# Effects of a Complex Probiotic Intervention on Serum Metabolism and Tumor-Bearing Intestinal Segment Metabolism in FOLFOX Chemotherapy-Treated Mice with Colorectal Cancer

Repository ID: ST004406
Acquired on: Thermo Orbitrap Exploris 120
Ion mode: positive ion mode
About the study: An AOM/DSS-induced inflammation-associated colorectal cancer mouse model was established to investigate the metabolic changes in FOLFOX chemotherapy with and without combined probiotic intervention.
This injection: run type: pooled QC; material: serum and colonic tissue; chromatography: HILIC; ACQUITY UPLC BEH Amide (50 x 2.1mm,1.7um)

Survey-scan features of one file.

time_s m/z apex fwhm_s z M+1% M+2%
73 976.085 1.5e5 10 - - -
73 672.526 1.4e5 40 - - -
73 813.081 1.4e5 14 - - -
73 470.558 1.3e5 3 - - -
73 721.533 1.3e5 6 - - -
73 452.395 1.3e5 32 - - -
73 741.985 1.1e5 7 - - -
73 482.324 1.1e5 12 - - -
74 1198.084 2.9e6 19 1 13 -
74 874.073 1.9e6 18 1 83 72
74 1188.099 1.5e6 19 1 17 -
74 344.041 1.3e6 14 - - -
74 503.051 8.3e5 24 - - -
74 339.047 8.2e5 11 - - -
74 870.079 7.2e5 18 - - -
74 1114.585 6.0e5 15 1 101 80
74 720.018 4.7e5 21 - - -
74 815.078 4.4e5 13 - - -
74 874.573 3.4e5 9 1 83 68
74 417.555 3.4e5 13 - - -
74 183.035 2.8e5 16 - - -
74 714.566 2.6e5 6 - - -
74 366.081 2.5e5 11 - - -
74 872.576 2.3e5 23 - - -
74 368.078 2.3e5 11 - - -
74 551.560 2.2e5 11 - - -
74 714.981 2.2e5 18 - - -
74 654.072 2.0e5 15 - - -
74 482.405 2.0e5 50 - - -
74 269.074 1.7e5 6 - - -
74 78.564 1.7e5 17 - - -
74 143.064 1.6e5 5 - - -
74 132.899 1.5e5 20 - - -
74 1029.090 1.5e5 9 - - -
74 1193.587 1.4e5 4 - - -
74 1089.413 1.3e5 19 - - -
74 180.037 1.2e5 14 - - -
74 1190.096 3.2e6 19 1 17 -
74 115.063 1.9e6 6 - - -
74 821.070 1.4e6 19 - - -
74 873.575 3.3e5 21 - - -
74 553.558 3.1e5 11 - - -
74 549.064 2.7e5 16 - - -
74 183.996 2.0e5 16 - - -
74 714.997 1.8e5 17 - - -
74 1109.592 1.8e5 11 - - -
74 999.080 1.8e5 17 - - -
74 194.070 1.7e5 11 - - -
74 555.555 1.2e5 8 - - -
74 710.569 1.2e5 9 - - -
75 114.071 1.0e6 7 - - -
75 980.080 8.0e5 19 - - -
75 114.073 5.8e5 7 - - -
75 116.070 5.1e5 9 - - -
75 114.079 3.0e5 3 - - -
75 1032.084 2.9e5 18 - - -
75 714.028 2.7e5 21 - - -
75 712.569 2.5e5 9 - - -
75 871.576 2.0e5 13 - - -
75 196.067 2.0e5 14 - - -
75 105.090 1.9e5 11 - - -
75 724.012 1.8e5 20 - - -
75 610.055 1.6e5 17 - - -
75 132.455 1.6e5 20 - - -
75 1113.087 1.5e5 20 1 99 -
75 981.574 1.4e5 6 - - -
75 870.578 1.3e5 7 - - -
75 86.071 1.1e5 5 - - -
76 819.073 1.5e6 19 - - -
76 138.043 1.2e6 7 - - -
76 114.062 1.0e6 3 - - -
76 181.053 7.7e5 7 - - -
76 1186.103 5.1e5 19 - - -
76 136.048 4.5e5 6 - - -
76 341.044 4.5e5 16 - - -
76 182.103 3.5e5 7 - - -
76 268.104 3.5e5 7 - - -
76 1036.078 3.2e5 19 1 83 -
76 273.084 2.9e5 5 - - -
76 343.295 2.8e5 11 - - -
76 159.028 2.7e5 5 - - -
76 152.022 2.3e5 5 - - -
76 371.167 2.2e5 4 - - -
76 181.999 2.1e5 17 - - -
76 713.002 1.8e5 20 - - -
76 506.324 1.8e5 17 - - -
76 986.070 1.6e5 6 - - -
76 186.944 1.5e5 17 - - -
76 126.055 1.3e5 27 - - -
76 163.042 1.2e5 3 - - -
76 440.373 1.1e5 13 - - -
76 114.077 2.0e5 5 - - -
76 1088.083 1.8e5 5 - - -
76 926.078 1.8e5 15 - - -
76 997.082 1.6e5 23 - - -
76 820.404 1.4e5 17 - - -
76 1039.075 1.4e5 12 - - -
76 868.082 1.4e5 11 - - -
76 1085.418 1.3e5 8 - - -
76 71.037 1.3e5 7 - - -
76 747.090 1.2e5 9 - - -
76 780.551 1.2e5 7 - - -
77 112.050 7.2e5 7 - - -
77 604.064 3.1e5 21 - - -
77 1088.749 1.9e5 8 - - -
77 392.051 1.4e5 23 - - -
78 223.071 1.8e5 5 - - -
78 908.743 1.8e5 21 - - -
78 472.342 1.6e5 14 - - -
78 622.407 1.4e5 13 - - -
78 1194.587 1.4e5 15 - - -
78 982.741 1.3e5 3 - - -
78 928.073 1.2e5 3 - - -
78 205.086 1.2e5 26 - - -
78 454.389 5.8e5 13 1 29 -
78 258.108 4.4e5 7 - - -
78 259.092 3.6e5 6 - - -
78 121.032 1.2e5 8 - - -
79 263.102 5.7e5 5 - - -
79 173.085 1.6e5 57 - - -
79 1001.074 1.5e5 13 - - -
79 1068.417 1.4e5 3 - - -
79 536.165 1.3e5 29 - - -
79 978.747 1.2e5 9 - - -
79 306.123 9.4e4 7 - - -
80 1035.079 3.9e5 19 - - -
80 711.568 1.7e5 14 - - -
80 822.069 1.6e5 17 - - -
80 1038.075 1.5e5 28 - - -
80 143.081 1.1e5 6 - - -
80 208.097 9.2e4 5 - - -
80 72.044 8.2e4 3 - - -
80 999.744 1.3e5 11 - - -
80 394.048 9.2e4 3 - - -
81 473.553 1.5e5 17 - - -
81 1069.083 1.3e5 14 - - -
81 474.552 1.0e5 5 - - -
82 448.342 2.4e6 13 1 30 -
82 452.373 3.5e5 13 1 28 -
82 998.414 1.8e5 29 - - -
82 909.408 1.8e5 11 - - -
82 482.324 1.1e5 5 - - -
82 470.557 1.1e5 5 - - -
82 450.358 2.6e5 15 1 34 -
82 997.746 1.7e5 26 - - -
82 716.558 1.1e5 13 - - -
82 608.388 9.4e4 11 - - -
82 168.032 8.1e4 5 - - -
83 85.028 2.1e5 13 - - -
83 1087.419 1.5e5 11 - - -
83 910.741 1.4e5 22 - - -
83 996.415 1.1e5 7 - - -
83 166.086 8.7e4 6 - - -
83 353.232 7.2e4 5 - - -
84 158.117 7.8e5 3 - - -
84 177.040 1.0e5 4 - - -
84 982.574 9.2e4 5 - - -
84 88.022 8.6e4 9 - - -
84 1000.410 1.6e5 4 - - -
85 775.574 1.4e6 13 1 50 -
85 831.637 5.8e5 15 - - -
85 471.556 1.6e5 17 - - -
85 868.082 1.1e5 5 - - -
86 428.374 1.6e6 12 1 33 -
86 226.082 1.6e6 6 1 10 -
86 231.087 1.4e5 25 - - -
86 1086.751 1.3e5 23 - - -
86 208.072 1.2e5 3 - - -
86 89.401 7.6e4 5 - - -
86 90.410 8.1e5 4 - - -
86 980.744 1.8e5 16 - - -
86 801.589 1.8e5 11 1 51 -
86 204.086 1.1e5 19 - - -
86 190.061 8.9e4 5 - - -
86 113.046 8.3e4 4 - - -
86 179.064 7.9e4 7 - - -
86 760.221 6.8e4 5 - - -
87 833.652 8.6e5 19 1 55 -
87 832.640 3.6e5 12 - - -
87 446.326 2.6e5 10 1 34 -
87 827.602 1.7e5 16 - - -
87 89.290 1.4e5 13 - - -
87 773.559 1.0e5 6 - - -
87 111.092 9.2e4 15 - - -
88 89.514 4.1e5 15 - - -
88 829.620 2.8e5 13 1 67 -
88 839.700 1.3e5 14 - - -
88 426.387 1.3e5 6 - - -
88 195.123 7.9e4 5 - - -
88 290.129 1.8e5 4 - - -
88 821.651 1.1e5 15 - - -
88 218.989 1.0e5 6 - - -
89 176.078 2.6e5 6 - - -
89 181.033 2.2e5 5 - - -
89 811.594 1.8e5 4 - - -
89 273.102 1.1e5 4 - - -
89 1193.593 8.9e4 5 - - -
89 841.715 8.3e4 4 - - -
90 159.051 3.0e6 5 1 4 -
90 116.045 9.6e5 6 - - -
90 198.062 3.2e5 5 - - -
90 414.358 2.7e5 10 - - -
90 594.376 1.6e5 17 - - -
90 170.970 1.2e5 17 - - -
90 88.050 1.2e5 4 - - -
90 89.738 6.6e5 12 - - -
90 89.849 3.5e5 12 - - -
90 203.015 3.1e5 6 - - -
90 794.626 2.2e5 8 - - -
90 89.625 2.0e5 15 - - -
90 423.330 1.8e5 9 - - -
90 412.342 1.7e5 11 - - -
90 980.585 7.9e4 10 - - -
90 554.175 7.7e4 5 - - -
91 90.186 6.5e5 5 - - -
91 827.701 4.0e5 13 - - -
91 791.605 2.2e5 13 1 66 -
92 166.072 1.8e6 7 1 8 -
92 779.605 5.5e5 15 - - -
92 277.216 9.8e4 10 - - -
92 452.394 7.4e4 10 - - -
92 116.107 4.4e5 3 - - -
92 813.604 2.0e5 9 1 40 -
93 90.521 1.0e6 7 - - -
93 835.666 8.8e5 15 1 55 20
93 422.326 5.4e5 11 - - -
93 793.621 3.7e5 10 - - -
93 1115.083 1.8e5 9 1 68 -
93 851.637 1.8e5 8 - - -
93 825.684 1.6e5 14 1 50 -
93 711.569 1.2e5 9 - - -
93 1087.418 1.0e5 3 - - -
93 98.071 9.8e4 17 - - -
93 295.226 8.3e4 8 - - -
93 101.071 7.9e4 11 - - -
93 88.964 7.6e4 5 - - -
93 849.625 7.4e4 4 - - -
94 90.410 1.9e6 11 - - -
94 780.609 2.5e5 15 - - -
94 90.633 2.1e5 10 - - -
94 1089.416 1.7e5 7 - - -
94 88.853 1.6e5 10 - - -
94 720.609 1.1e5 7 - - -
94 909.407 1.1e5 12 - - -
94 464.386 1.0e5 7 - - -
94 801.682 1.6e6 11 - - -
94 90.186 8.8e5 6 - - -
94 271.092 6.4e5 5 - - -
94 90.297 4.3e5 9 - - -
94 90.066 2.3e5 4 - - -
94 102.055 1.9e5 25 - - -
94 803.691 1.6e5 11 - - -
94 473.553 1.1e5 7 - - -
94 908.077 9.7e4 10 - - -
95 133.072 8.5e5 5 - - -
95 155.054 2.1e5 4 - - -
96 87.295 2.9e5 10 - - -
96 705.670 1.2e5 7 - - -
96 384.310 1.1e5 7 - - -
96 310.550 9.6e4 5 - - -
96 829.676 9.6e4 3 - - -
96 996.414 9.5e4 5 - - -
96 416.556 9.4e4 3 - - -
96 89.962 8.3e4 4 - - -
96 78.622 8.2e4 5 - - -
96 102.128 3.1e6 35 - - -
96 396.311 1.6e6 8 1 25 -
96 394.295 8.8e5 8 - - -
96 781.621 8.8e5 10 1 48 -
96 797.653 6.4e5 14 1 49 -
96 386.326 1.9e5 9 - - -
96 87.519 1.1e5 8 - - -
96 554.556 9.1e4 6 - - -
96 852.643 8.5e4 7 - - -
97 78.175 7.5e5 3 - - -
97 88.112 1.3e5 7 - - -
97 1039.076 7.7e4 4 - - -
97 735.572 6.9e4 6 - - -
98 130.065 5.3e5 5 - - -
98 128.070 3.8e5 17 - - -
98 440.337 1.0e5 4 - - -
98 558.051 1.0e5 5 - - -
98 87.071 9.4e4 7 - - -
98 1000.410 8.5e4 4 - - -
98 78.287 8.1e5 3 - - -
99 81.290 1.1e6 4 - - -
99 822.068 1.0e5 10 - - -
99 183.996 9.5e4 6 - - -
100 130.050 2.9e5 11 - - -
100 114.055 2.3e5 10 - - -
100 124.039 1.1e5 8 - - -
100 126.022 6.8e5 2 - - -
100 139.050 5.4e5 5 - - -
100 166.086 5.0e5 2 - - -
100 120.081 4.8e5 3 - - -
101 77.951 1.4e6 3 - - -
101 79.452 1.3e6 5 - - -
101 112.050 1.1e6 5 - - -
101 264.107 4.3e5 13 - - -
101 311.548 2.9e5 5 - - -
102 783.637 3.1e6 11 1 46 -
102 755.605 3.0e6 4 1 64 -
102 743.605 2.1e6 4 1 46 -
102 115.086 1.5e6 7 - - -
102 773.652 1.3e6 4 1 33 -
102 735.995 1.2e6 3 - - -
102 802.684 9.2e5 5 - - -
102 737.990 7.7e5 3 - - -
102 771.638 6.7e5 5 - - -
102 772.642 5.7e5 2 - - -
102 343.005 5.6e5 2 - - -
102 761.522 5.3e5 5 - - -
102 713.558 5.2e5 5 - - -
102 808.583 5.0e5 9 - - -
102 358.979 4.3e5 3 - - -
102 80.842 4.3e5 3 - - -
102 302.088 3.1e5 3 - - -
102 218.092 2.9e5 9 - - -
102 84.181 2.7e5 3 - - -
102 84.405 2.6e5 4 - - -
102 144.065 2.4e5 12 - - -
102 81.401 3.1e6 5 - - -
102 769.561 3.1e6 3 1 41 -
102 81.066 1.9e6 4 - - -
102 298.114 1.8e6 5 - - -
102 126.066 1.3e6 5 - - -
102 166.072 1.2e6 5 - - -
102 118.032 1.2e6 10 - - -
102 806.571 1.2e6 9 1 40 -
102 159.076 1.1e6 5 - - -
102 777.494 1.1e6 4 1 56 42
102 751.574 1.1e6 3 1 54 -
102 784.585 1.0e6 9 1 40 -
102 726.056 9.2e5 4 - - -
102 767.542 8.7e5 3 - - -
102 677.558 8.5e5 3 - - -
102 835.664 7.3e5 7 - - -
102 788.613 6.6e5 11 - - -
102 536.406 6.5e5 3 - - -
102 736.564 6.2e5 4 - - -
102 81.513 6.0e5 5 - - -
102 356.279 5.5e5 8 - - -
102 851.638 5.4e5 4 - - -
102 763.522 5.4e5 5 - - -
102 739.574 4.8e5 5 - - -
102 610.184 4.8e5 71 - - -
102 762.590 4.6e5 6 - - -
102 281.149 4.5e5 3 - - -
102 392.279 4.1e5 7 - - -
102 220.108 3.9e5 11 - - -
102 156.984 3.2e5 4 - - -
102 580.362 2.4e5 3 - - -
103 80.618 1.1e6 7 - - -
103 1076.841 1.0e6 3 - - -
103 79.733 7.8e5 5 - - -
103 1084.824 7.1e5 3 2 146 -
103 358.295 6.4e5 5 - - -
103 783.570 6.0e5 11 - - -
103 704.427 4.9e5 5 - - -
103 82.504 4.3e5 5 - - -
103 242.113 4.1e5 5 - - -
103 570.456 3.9e5 4 - - -
103 79.844 3.5e5 6 - - -
103 176.146 3.3e5 7 - - -
103 101.071 3.0e5 7 - - -
103 526.430 2.9e5 8 - - -
103 178.071 2.4e5 10 - - -
104 715.576 2.1e6 5 1 40 -
104 714.562 1.5e6 6 - - -
104 810.602 9.5e5 9 1 48 -
104 176.018 6.2e5 5 - - -
104 721.541 5.9e5 4 - - -
104 1065.345 5.7e5 3 - - -
104 80.729 5.2e5 5 - - -
104 654.928 5.1e5 5 - - -
104 99.092 4.2e5 12 - - -
104 175.891 3.6e5 7 - - -
104 434.339 3.1e5 4 - - -
104 97.040 2.9e5 11 - - -
104 734.570 2.5e5 5 - - -
104 685.204 2.5e5 69 - - -
104 76.618 2.7e6 4 - - -
104 722.546 2.7e6 5 2 89 -
104 739.512 1.8e6 6 1 55 -
104 1073.834 1.4e6 3 2 82 -
104 1065.850 1.4e6 5 2 127 -
104 174.102 1.3e6 4 - - -
104 607.299 1.2e6 7 - - -
104 155.174 1.0e6 3 - - -
104 687.542 9.8e5 5 - - -
104 78.510 9.0e5 6 - - -
104 699.540 8.4e5 6 - - -
104 781.547 7.5e5 3 - - -
104 509.380 4.9e5 6 - - -
104 634.481 4.8e5 7 - - -
104 1009.728 4.3e5 4 - - -
105 302.214 2.7e6 5 1 22 -
105 182.048 1.4e6 3 - - -
105 724.547 1.3e6 7 - - -
105 76.730 1.1e6 7 - - -
